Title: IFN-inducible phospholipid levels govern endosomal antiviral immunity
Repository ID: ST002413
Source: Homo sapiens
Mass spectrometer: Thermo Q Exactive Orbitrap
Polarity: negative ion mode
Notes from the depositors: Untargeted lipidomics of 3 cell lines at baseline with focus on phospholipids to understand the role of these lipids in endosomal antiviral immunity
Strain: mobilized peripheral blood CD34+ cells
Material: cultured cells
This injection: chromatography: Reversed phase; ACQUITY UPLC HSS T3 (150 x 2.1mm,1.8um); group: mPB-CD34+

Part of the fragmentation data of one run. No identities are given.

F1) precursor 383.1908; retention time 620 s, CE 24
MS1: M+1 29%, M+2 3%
#M/Z|rel_int
383.1906|9999
116.9276|3999
59.0125|3452
283.2643|2881
83.0489|1504
99.9247|1431
297.1541|1296
61.9869|1227
323.1545|1143
284.2692|1010
115.9194|1006
325.1847|851
92.0769|743
324.1571|584
92.0722|571
100.9325|508
98.0620|462
137.8952|457

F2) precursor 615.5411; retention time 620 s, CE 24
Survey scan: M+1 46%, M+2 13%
#M/Z|rel_int
283.2650|9999
284.2692|1167
92.0750|524
283.2333|443
61.9870|379
149.0845|283
557.1463|212
346.0552|193

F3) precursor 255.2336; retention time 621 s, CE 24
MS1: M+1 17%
#M/Z|rel_int
255.2335|9999
253.2177|151

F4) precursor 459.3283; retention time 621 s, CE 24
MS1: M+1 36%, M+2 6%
#M/Z|rel_int
459.3283|9999
51.0376|454
283.2651|399
59.0125|185
51.0350|95
92.0752|91
99.0469|56

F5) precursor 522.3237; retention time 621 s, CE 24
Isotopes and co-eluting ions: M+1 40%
#M/Z|rel_int
61.9871|9999
391.2340|2702
92.0726|1008
418.1511|723
309.1854|696
119.8985|672
312.9501|662
156.9976|613
78.9377|555

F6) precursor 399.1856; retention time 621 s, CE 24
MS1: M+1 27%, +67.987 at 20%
#M/Z|rel_int
399.1853|9999
367.1945|2300
115.9200|1849
227.2045|1337
100.9326|1252
67.0241|922

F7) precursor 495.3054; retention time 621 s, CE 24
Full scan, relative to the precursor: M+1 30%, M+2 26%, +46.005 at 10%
#M/Z|rel_int
283.2652|9999
284.2684|3935
92.0736|1629
459.3256|1455
61.9870|1185
208.0468|1098
146.9659|1061
185.9326|1054
382.4693|1025
407.3880|934
238.7287|928
390.2625|904

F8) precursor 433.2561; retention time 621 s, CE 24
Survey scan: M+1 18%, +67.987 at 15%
#M/Z|rel_int
283.2632|9999
351.2523|8774
127.0004|8232
365.2693|6542
59.0124|4743
135.8662|2253
244.1998|2131
198.9582|2073
185.1019|2046

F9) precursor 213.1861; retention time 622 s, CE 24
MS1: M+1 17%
#M/Z|rel_int
213.1859|9999
61.9868|1640
180.8586|1399
167.8718|1356
168.9891|1311
180.0330|1200
197.9917|1011
59.0125|926
179.8593|735
191.1144|640
79.0808|592
143.8396|586

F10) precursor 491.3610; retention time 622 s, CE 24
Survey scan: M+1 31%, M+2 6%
#M/Z|rel_int
92.0753|9999
433.0709|8105
73.9526|6337
96.1198|5800

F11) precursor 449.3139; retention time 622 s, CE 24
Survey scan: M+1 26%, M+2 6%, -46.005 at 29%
#M/Z|rel_int
61.9869|9999
283.2651|5786
368.2437|3664
143.9915|3437
92.0725|3025
349.8835|2285
82.8976|2275
264.8294|2228
187.7890|2124
75.0720|1788

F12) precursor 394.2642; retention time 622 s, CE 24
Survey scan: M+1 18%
#M/Z|rel_int
59.0125|9999
311.1683|6113
61.9869|4458
325.1856|4226
92.0765|1734
92.0719|1496
359.3625|1333
312.1736|1297
140.8615|1130
89.0229|1005
109.0543|1002
55.0868|996

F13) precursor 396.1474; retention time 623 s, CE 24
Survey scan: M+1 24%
#M/Z|rel_int
311.1699|9999
61.9869|5976
312.1739|4196
339.2024|2110
92.0736|1881
67.9622|1243

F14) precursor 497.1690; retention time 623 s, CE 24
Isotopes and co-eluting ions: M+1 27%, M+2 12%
#M/Z|rel_int
497.1681|9999
283.2654|3635
92.0742|3293
61.9870|2614
168.9972|2240

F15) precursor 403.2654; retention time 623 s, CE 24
#M/Z|rel_int
403.2654|9999
92.0733|3171
61.9870|2844
269.0352|2477
270.0356|1434
164.2044|1140
73.0089|967
53.9823|906

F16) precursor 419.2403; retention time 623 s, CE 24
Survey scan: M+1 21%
#M/Z|rel_int
59.0125|9999
112.9848|5175
417.2141|4272
351.2532|4077
230.0881|2624
283.2646|2578
56.0839|1959

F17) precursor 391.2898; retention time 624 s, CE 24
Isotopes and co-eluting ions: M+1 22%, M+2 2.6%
#M/Z|rel_int
59.0125|9999
331.2684|209
60.0159|206
258.3221|140
218.8262|140
317.2358|134

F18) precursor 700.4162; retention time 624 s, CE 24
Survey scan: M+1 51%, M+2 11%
#M/Z|rel_int
61.9871|9999
281.2493|7934
92.0759|3667
255.2348|1677
554.5977|1553
253.2192|1445
152.9950|1400
174.1044|1380
251.1035|1211
141.9669|1144

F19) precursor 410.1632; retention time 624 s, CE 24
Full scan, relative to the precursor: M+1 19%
#M/Z|rel_int
325.1855|9999
61.9870|2512
216.1407|1972
282.8221|1815
326.1909|1800

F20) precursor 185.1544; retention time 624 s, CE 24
#M/Z|rel_int
185.1545|9999
115.9194|3840
59.0125|3193
61.9869|2663
92.0751|2157
183.1389|2120
141.0910|1738
83.0234|1677
116.9275|1623
183.0032|1599
141.1270|1505
124.9936|1415
160.8425|1359
75.9240|1328
75.8978|1286

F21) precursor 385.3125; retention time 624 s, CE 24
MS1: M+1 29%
#M/Z|rel_int
385.3104|9999
59.0125|9247
83.0490|8568
116.9281|4692
383.1903|4248
92.0717|4028
61.9870|3554
92.0768|2893
271.8130|2013
167.8566|1899
68.9982|1866

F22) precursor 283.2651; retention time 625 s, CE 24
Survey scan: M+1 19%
#M/Z|rel_int
283.2650|9999
281.2493|174

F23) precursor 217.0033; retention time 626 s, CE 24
#M/Z|rel_int
171.8848|9999
61.9871|4948
59.0125|4538
215.0100|2450
170.8869|2007
125.8913|1727
116.9275|1455
217.0035|1317
174.9919|1080
199.8500|806

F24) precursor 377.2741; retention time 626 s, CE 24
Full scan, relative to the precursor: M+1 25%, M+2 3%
#M/Z|rel_int
92.0767|9999
61.9871|5810
92.0716|5493
373.9570|5288
225.7777|4362

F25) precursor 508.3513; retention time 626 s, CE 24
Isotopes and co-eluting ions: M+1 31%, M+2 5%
#M/Z|rel_int
61.9870|9999
59.0125|4367
92.0742|934
297.1001|859
230.7364|832
58.9459|649

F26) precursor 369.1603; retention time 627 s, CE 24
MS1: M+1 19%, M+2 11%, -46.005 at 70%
#M/Z|rel_int
61.9871|9999
311.1700|2475
83.0490|1638
92.0745|1136
345.3422|1055
70.9099|1053

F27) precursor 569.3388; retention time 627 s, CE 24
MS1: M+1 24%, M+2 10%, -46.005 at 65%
#M/Z|rel_int
391.2365|9999
523.3296|2834
92.0747|2661
392.2383|2311
324.9567|2038
129.8254|1930
428.7852|1908
360.1677|1828
121.0297|1808
99.9718|1728
243.0635|1722
81.9247|1527

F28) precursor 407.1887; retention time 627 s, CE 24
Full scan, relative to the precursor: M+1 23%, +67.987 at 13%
#M/Z|rel_int
339.2003|9999
325.1857|8564
61.9870|3027
340.2013|2959
92.0748|2641
317.6920|2280
345.7574|2098
95.1280|2082
301.3411|2038
89.1066|1836
55.8959|1761
139.0727|1755
55.9460|1617

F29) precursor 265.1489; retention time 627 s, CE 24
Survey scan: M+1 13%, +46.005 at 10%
#M/Z|rel_int
265.1487|9999
61.9868|2917
160.0374|1232
92.0770|1200
112.9848|1101

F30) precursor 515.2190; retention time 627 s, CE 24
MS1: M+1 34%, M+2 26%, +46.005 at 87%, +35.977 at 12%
#M/Z|rel_int
383.1208|9999
92.0749|3376
384.1241|2842
61.9870|2130
223.9256|1699
378.8361|1654
308.3310|1576

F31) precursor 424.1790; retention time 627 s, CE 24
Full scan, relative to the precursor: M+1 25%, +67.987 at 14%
#M/Z|rel_int
339.2004|9999
61.9869|3547
385.3275|2009
340.2033|1948
192.9033|1889

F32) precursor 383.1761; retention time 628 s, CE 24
#M/Z|rel_int
59.0126|9999
297.1527|3188
92.0748|3025
323.1545|2300
61.9869|1748
83.0491|1725
325.1858|1649
116.9277|1208
179.8595|1167
60.9461|1009
85.8670|929

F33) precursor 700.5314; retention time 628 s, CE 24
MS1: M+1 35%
#M/Z|rel_int
61.9870|9999
281.2490|4965
92.0755|2590
255.2331|2036
408.2472|1086
135.8282|918
78.1069|864
61.0308|757
59.0031|748
50.9911|704

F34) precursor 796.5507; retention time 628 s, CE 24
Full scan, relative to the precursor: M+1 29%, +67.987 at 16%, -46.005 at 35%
#M/Z|rel_int
281.2493|9999
349.2754|3715
92.0730|3586
61.9869|3418
92.0780|1568
724.3196|1546
352.0506|1394
160.8702|1388
98.9494|1372
154.8367|1362

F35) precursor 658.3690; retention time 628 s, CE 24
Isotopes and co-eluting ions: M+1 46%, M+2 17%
#M/Z|rel_int
61.9871|9999
92.0736|2190
135.9542|1104
359.3133|1083
274.9855|1056
283.2680|1048

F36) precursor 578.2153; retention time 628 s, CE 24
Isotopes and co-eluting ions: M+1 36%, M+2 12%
#M/Z|rel_int
61.9870|9999
92.0735|2441
77.0934|1468
70.0318|1343
108.9864|1293
151.1596|1238

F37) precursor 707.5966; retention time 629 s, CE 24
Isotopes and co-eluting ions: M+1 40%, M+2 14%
#M/Z|rel_int
61.9870|9999
234.7867|1108
508.9389|1058
597.4672|1009
262.9646|948
637.3619|924

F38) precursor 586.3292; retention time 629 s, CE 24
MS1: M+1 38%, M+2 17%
#M/Z|rel_int
61.9870|9999
92.0719|614
109.8830|578
58.9137|565
170.1487|558
349.7860|524
127.0070|441

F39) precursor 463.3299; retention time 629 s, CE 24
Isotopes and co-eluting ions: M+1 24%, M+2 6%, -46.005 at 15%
#M/Z|rel_int
59.0125|9999
461.3361|5322
61.9871|5224
92.0728|1285
92.0781|740
227.9264|721
403.6958|655
208.1489|646
231.8196|625
234.8179|605

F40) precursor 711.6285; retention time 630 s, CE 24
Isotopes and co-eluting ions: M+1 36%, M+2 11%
#M/Z|rel_int
61.9870|9999
92.0737|1196
491.4563|785
500.1632|734
541.6140|644
163.0893|629
203.8404|625
135.9833|622
59.9594|546
85.0526|538

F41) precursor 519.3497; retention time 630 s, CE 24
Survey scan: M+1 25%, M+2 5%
#M/Z|rel_int
459.3294|9999
460.3309|6254
92.0743|5463
357.2145|3029
360.8374|2959
165.9008|2937
74.0146|2658
119.0424|2551
81.9198|2267

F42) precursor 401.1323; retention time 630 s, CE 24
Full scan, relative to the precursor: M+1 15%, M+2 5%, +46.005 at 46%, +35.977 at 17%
#M/Z|rel_int
269.0348|9999
117.8984|2228
175.0732|1816
80.0868|1689
223.0394|1506
70.0051|1428
60.0846|1400

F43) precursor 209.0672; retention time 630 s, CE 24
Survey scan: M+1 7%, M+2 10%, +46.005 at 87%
#M/Z|rel_int
209.0665|9999
119.9615|6806
207.0119|5102
163.9521|4253
127.0003|2939
76.9688|2680
61.9871|2663
59.0125|2304
117.1563|2269
74.0495|2049
71.0148|1809
131.1524|1800

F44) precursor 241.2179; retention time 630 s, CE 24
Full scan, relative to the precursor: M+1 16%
#M/Z|rel_int
241.2175|9999
61.9871|1961
92.0735|886
59.0125|649
239.2032|443

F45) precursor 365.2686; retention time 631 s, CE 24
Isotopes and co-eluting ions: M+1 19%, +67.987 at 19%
#M/Z|rel_int
283.2652|9999
297.1542|3086
365.2691|2597
284.2685|1658
158.0430|1368
59.0124|1189
157.8541|1139
268.2177|1122
93.0987|972

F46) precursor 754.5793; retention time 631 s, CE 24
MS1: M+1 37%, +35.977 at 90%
#M/Z|rel_int
305.2504|9999
281.2498|4108
648.5689|2939
226.0459|2820
63.9263|2257

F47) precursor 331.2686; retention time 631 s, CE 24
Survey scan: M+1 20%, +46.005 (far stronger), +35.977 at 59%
#M/Z|rel_int
331.2687|9999
92.0758|4406
214.2386|2287
78.9459|2209

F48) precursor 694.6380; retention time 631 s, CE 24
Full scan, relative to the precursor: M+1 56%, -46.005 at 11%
#M/Z|rel_int
92.0752|9999
493.4594|3540
484.2472|3286
453.4751|3205
74.8965|3117
60.9157|2832

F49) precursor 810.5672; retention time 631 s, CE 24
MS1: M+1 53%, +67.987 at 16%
#M/Z|rel_int
281.2496|9999
92.0717|3049
61.9870|2885
92.0773|2744
623.4716|1822
724.1886|1604
158.9747|1544
369.9045|1531
279.2383|1529
78.9575|1528
240.9106|1492
137.8211|1313
172.9494|1312
77.8822|1208

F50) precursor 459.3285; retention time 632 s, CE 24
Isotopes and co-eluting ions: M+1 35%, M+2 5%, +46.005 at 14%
#M/Z|rel_int
459.3284|9999
51.0376|447
51.0351|148
283.2643|83
92.0750|77
59.0125|74
384.1184|66
135.8671|64
220.8411|63
83.9569|58

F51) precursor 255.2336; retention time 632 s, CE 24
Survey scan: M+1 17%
#M/Z|rel_int
255.2335|9999
253.2172|181

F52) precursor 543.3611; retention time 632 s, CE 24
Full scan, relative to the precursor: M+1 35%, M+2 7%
#M/Z|rel_int
83.0238|9999
61.9869|8075
92.0736|8056
315.1692|2298
264.3214|2175
314.2961|2107
51.9404|1428

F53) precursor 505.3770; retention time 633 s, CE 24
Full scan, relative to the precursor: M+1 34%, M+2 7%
#M/Z|rel_int
59.0125|9999
459.3277|4118
460.3343|1317
445.3547|356
339.2028|302
446.3535|302
237.2578|267
163.9536|249
51.0373|224

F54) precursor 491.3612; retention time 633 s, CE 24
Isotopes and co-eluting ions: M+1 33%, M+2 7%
#M/Z|rel_int
92.0742|9999
398.8616|8608
439.7961|7997
232.7973|7553
97.8785|7275
232.8205|7148
173.9211|6933

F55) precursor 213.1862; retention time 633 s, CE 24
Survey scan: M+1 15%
#M/Z|rel_int
213.1861|9999
61.9870|2717
168.9890|1911
180.0330|1898
197.9912|1483
167.8728|1405
180.8590|1147
211.1717|1053
59.0125|987
121.1329|699
109.8844|653
72.1043|648
54.0363|600

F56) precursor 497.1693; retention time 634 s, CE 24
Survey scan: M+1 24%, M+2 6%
#M/Z|rel_int
497.1693|9999
61.9871|3095
491.4201|2585
394.3591|2534
98.0686|2298
69.0106|2202
105.9697|2116

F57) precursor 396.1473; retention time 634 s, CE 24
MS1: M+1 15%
#M/Z|rel_int
311.1694|9999
61.9871|3047
312.1730|2173
92.0771|2110
92.0719|1523
339.2023|1451
369.7281|1167
356.0880|1055
102.1271|951

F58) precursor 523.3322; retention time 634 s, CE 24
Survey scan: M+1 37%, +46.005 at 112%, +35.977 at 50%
#M/Z|rel_int
61.9871|9999
391.2350|6235
92.0746|2007
358.4187|1550
74.0885|1468
87.1190|1313

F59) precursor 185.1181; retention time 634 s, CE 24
#M/Z|rel_int
185.1181|9999
115.9196|7828
59.0124|4431
61.9871|3702
116.9275|2753
83.0237|2470
100.9328|2389
66.8828|2272
92.0726|2253
182.1982|1958
126.0228|1956

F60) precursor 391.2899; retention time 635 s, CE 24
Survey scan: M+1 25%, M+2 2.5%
#M/Z|rel_int
59.0125|9999
92.0734|251
60.0158|221
75.8148|131
53.3787|120
98.6404|115
76.8566|114

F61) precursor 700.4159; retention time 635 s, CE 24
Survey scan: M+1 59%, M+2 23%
#M/Z|rel_int
61.9870|9999
281.2492|5976
255.2322|2092
382.9641|1448
348.7664|1211
102.0994|1157
372.3203|1144
241.7286|1139
110.9608|1036
186.1083|981
219.2688|972

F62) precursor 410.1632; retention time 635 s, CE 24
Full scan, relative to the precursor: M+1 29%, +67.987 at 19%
#M/Z|rel_int
325.1847|9999
92.0740|2678
61.9871|2225
326.1894|1754
230.0709|1595
410.1580|1572
120.1314|1302
177.9514|1155
82.0742|1068
102.0595|1058
62.9366|987

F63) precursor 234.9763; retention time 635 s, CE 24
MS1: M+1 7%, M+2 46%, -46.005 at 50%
#M/Z|rel_int
59.0126|9999
191.9837|679
234.9767|483
207.9522|437
233.1544|366
92.0731|271
61.8863|191

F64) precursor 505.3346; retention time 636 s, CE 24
#M/Z|rel_int
59.0125|9999
459.3287|2392
460.3304|1079
445.3566|516
339.1947|376
446.3572|333
346.4280|319
395.8170|299
61.9870|298
471.8360|296
191.0844|294

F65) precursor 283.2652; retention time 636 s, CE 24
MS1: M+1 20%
#M/Z|rel_int
283.2650|9999
281.2490|351

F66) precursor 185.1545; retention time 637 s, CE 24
#M/Z|rel_int
185.1545|9999
115.9196|5717
59.0124|4809
92.0727|3293
61.9869|2717
116.9273|2224
92.0780|2220
83.0241|1794
141.1271|1620
183.0059|1354
102.0989|1283

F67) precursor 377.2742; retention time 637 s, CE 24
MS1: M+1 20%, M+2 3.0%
#M/Z|rel_int
92.0738|9999
359.0855|4445
61.9870|4299
281.7639|3696
88.0948|3547
84.9091|3527
86.0909|3239
71.9756|3142

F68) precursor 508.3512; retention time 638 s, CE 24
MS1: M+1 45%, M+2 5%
#M/Z|rel_int
61.9871|9999
59.0126|5258
312.0770|788
146.9658|714
80.8779|655

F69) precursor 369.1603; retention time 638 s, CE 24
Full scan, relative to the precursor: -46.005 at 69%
#M/Z|rel_int
61.9872|9999
180.9526|2578
92.0756|2352
185.0845|1997
93.9435|1861
105.0988|1800
61.9896|1623

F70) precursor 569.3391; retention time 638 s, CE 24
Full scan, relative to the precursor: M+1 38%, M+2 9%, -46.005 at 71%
#M/Z|rel_int
391.2359|9999
392.2413|3335
523.3303|2334
404.1522|2084
226.1071|1615
173.9066|1610
250.0827|1565

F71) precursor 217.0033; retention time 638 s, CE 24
#M/Z|rel_int
171.8848|9999
61.9870|6625
59.0125|4487
170.8875|3706
125.8915|1776
174.9925|1731
215.0099|1654
217.0049|1373
92.0747|1357
199.8522|1228
116.9276|1207
215.0520|911
83.0239|768
137.1589|744
60.0194|628

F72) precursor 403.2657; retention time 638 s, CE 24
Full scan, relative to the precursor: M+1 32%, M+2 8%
#M/Z|rel_int
403.2645|9999
61.9869|4746
269.0347|4480
270.0351|2632

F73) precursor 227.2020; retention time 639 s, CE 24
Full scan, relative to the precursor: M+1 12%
#M/Z|rel_int
227.2019|9999
61.9869|1182
92.0731|694
59.0125|553

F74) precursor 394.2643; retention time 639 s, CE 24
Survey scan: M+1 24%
#M/Z|rel_int
59.0126|9999
325.1853|6474
311.1706|4453
61.9870|3571
326.1878|2196
172.8586|1139
330.3188|1100
92.0731|956
84.9067|909
54.0546|679
